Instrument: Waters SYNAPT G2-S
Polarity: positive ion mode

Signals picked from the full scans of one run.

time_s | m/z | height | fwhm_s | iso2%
1368 | 784.487 | 4.1e2 | 74 | -
1373 | 839.622 | 6.9e2 | 29 | -
1373 | 405.224 | 6.5e2 | 193 | -
1373 | 679.439 | 6.1e2 | 95 | -
1373 | 144.927 | 5.7e2 | 90 | -
1373 | 789.599 | 5.6e2 | 20 | -
1373 | 655.379 | 5.4e2 | 29 | -
1373 | 571.269 | 5.1e2 | 25 | -
1373 | 849.444 | 4.7e2 | 41 | -
1373 | 761.601 | 4.5e2 | 29 | -
1373 | 758.559 | 4.5e2 | 61 | -
1373 | 740.463 | 3.9e2 | 53 | -
1373 | 358.066 | 3.8e2 | 29 | -
1377 | 787.616 | 6.6e2 | 70 | -
1377 | 459.272 | 6.4e2 | 82 | -
1377 | 101.950 | 6.3e2 | 136 | -
1377 | 226.144 | 6.3e2 | 36 | -
1377 | 427.389 | 5.9e2 | 41 | -
1377 | 315.177 | 5.8e2 | 70 | -
1377 | 838.235 | 5.8e2 | 86 | -
1377 | 750.560 | 5.5e2 | 54 | -
1377 | 129.102 | 5.0e2 | 41 | -
1377 | 389.250 | 4.9e2 | 34 | -
1377 | 223.063 | 4.7e2 | 78 | -
1377 | 423.163 | 4.1e2 | 25 | -
1380 | 734.530 | 5.4e2 | 54 | -
1380 | 520.137 | 5.1e2 | 70 | -
1380 | 329.192 | 5.0e2 | 54 | -
1380 | 837.592 | 4.9e2 | 29 | -
1380 | 213.240 | 3.8e2 | 74 | -
1385 | 844.697 | 6.9e2 | 46 | -
1385 | 600.465 | 6.1e2 | 25 | -
1385 | 719.525 | 5.8e2 | 16 | -
1385 | 421.230 | 3.6e2 | 32 | -
1389 | 363.309 | 6.4e2 | 41 | -
1389 | 570.595 | 5.2e2 | 73 | -
1389 | 431.391 | 5.1e2 | 49 | -
1389 | 410.286 | 5.0e2 | 61 | -
1394 | 266.196 | 6.4e2 | 41 | -
1394 | 717.514 | 6.3e2 | 22 | -
1394 | 299.161 | 4.7e2 | 32 | -
1394 | 564.605 | 4.6e2 | 46 | -
1394 | 749.528 | 4.5e2 | 25 | -
1394 | 696.439 | 4.0e2 | 37 | -
1397 | 407.336 | 6.1e2 | 49 | -
1397 | 311.268 | 5.8e2 | 46 | -
1402 | 246.784 | 4.7e2 | 46 | -
1402 | 236.165 | 4.6e2 | 29 | -
1402 | 697.651 | 4.6e2 | 29 | -
1402 | 104.992 | 4.6e2 | 44 | -
1406 | 325.211 | 3.8e2 | 20 | -
1409 | 815.663 | 6.1e2 | 58 | -
1409 | 119.088 | 5.5e2 | 29 | -
1409 | 402.407 | 4.2e2 | 20 | -
1414 | 685.429 | 6.3e2 | 34 | -
1414 | 516.541 | 6.3e2 | 41 | -
1414 | 564.356 | 6.1e2 | 46 | -
1414 | 345.142 | 5.9e2 | 49 | -
1414 | 819.659 | 4.5e2 | 20 | -
1414 | 840.645 | 3.9e2 | 32 | -
1418 | 410.281 | 7.0e2 | 83 | -
1418 | 537.486 | 5.8e2 | 58 | -
1418 | 732.541 | 5.7e2 | 149 | -
1418 | 252.168 | 5.7e2 | 32 | -
1418 | 759.571 | 5.5e2 | 90 | -
1418 | 389.396 | 5.1e2 | 66 | -
1418 | 389.252 | 4.0e2 | 42 | -
1422 | 575.498 | 5.5e2 | 29 | -
1422 | 774.601 | 5.4e2 | 54 | -
1422 | 459.304 | 5.2e2 | 70 | -
1422 | 839.611 | 5.0e2 | 41 | -
1422 | 400.982 | 4.8e2 | 24 | -
1422 | 411.181 | 4.3e2 | 25 | -
1422 | 392.906 | 4.1e2 | 66 | -
1426 | 789.608 | 6.1e2 | 22 | -
1426 | 359.240 | 5.7e2 | 86 | -
1426 | 366.408 | 4.2e2 | 44 | -
1431 | 679.444 | 6.8e2 | 32 | -
1431 | 363.307 | 6.1e2 | 34 | -
1431 | 761.593 | 5.6e2 | 70 | -
1431 | 785.589 | 5.4e2 | 20 | -
1431 | 368.862 | 4.5e2 | 34 | -
1434 | 325.189 | 6.9e2 | 54 | -
1434 | 774.582 | 6.3e2 | 54 | -
1434 | 250.190 | 5.7e2 | 24 | -
1434 | 732.529 | 5.3e2 | 25 | -
1434 | 789.590 | 5.3e2 | 36 | -
1434 | 652.410 | 5.0e2 | 37 | -
1434 | 838.606 | 4.7e2 | 49 | -
1438 | 753.476 | 6.1e2 | 63 | -
1438 | 539.162 | 5.7e2 | 61 | -
1438 | 829.638 | 5.0e2 | 20 | -
1438 | 794.717 | 4.2e2 | 49 | -
1438 | 571.268 | 4.1e2 | 42 | -
1443 | 745.561 | 5.9e2 | 37 | -
1443 | 732.551 | 5.7e2 | 46 | -
1443 | 383.246 | 5.4e2 | 61 | -
1443 | 340.393 | 5.1e2 | 53 | -
1443 | 500.155 | 4.9e2 | 46 | -
1443 | 358.067 | 4.3e2 | 66 | -
1446 | 135.120 | 6.9e2 | 86 | -
1446 | 357.240 | 6.2e2 | 66 | -
1446 | 226.143 | 5.0e2 | 29 | -
1446 | 415.257 | 3.7e2 | 41 | -
1451 | 429.295 | 6.7e2 | 29 | -
1451 | 549.485 | 4.5e2 | 32 | -
1455 | 223.065 | 5.2e2 | 29 | -
1455 | 430.241 | 4.6e2 | 79 | -
1460 | 679.436 | 6.7e2 | 79 | -
1460 | 734.528 | 6.3e2 | 49 | -
1460 | 431.390 | 4.7e2 | 49 | -
1460 | 591.390 | 4.3e2 | 17 | -
1460 | 335.167 | 4.2e2 | 61 | -
1460 | 261.196 | 4.1e2 | 61 | -
1463 | 731.540 | 5.7e2 | 66 | -
1463 | 102.092 | 4.9e2 | 25 | -
1463 | 355.218 | 4.7e2 | 49 | -
1463 | 556.440 | 4.4e2 | 95 | -
1467 | 839.656 | 5.1e2 | 34 | -
1472 | 733.138 | 3.4e2 | 24 | -
1480 | 179.035 | 4.6e2 | 110 | -
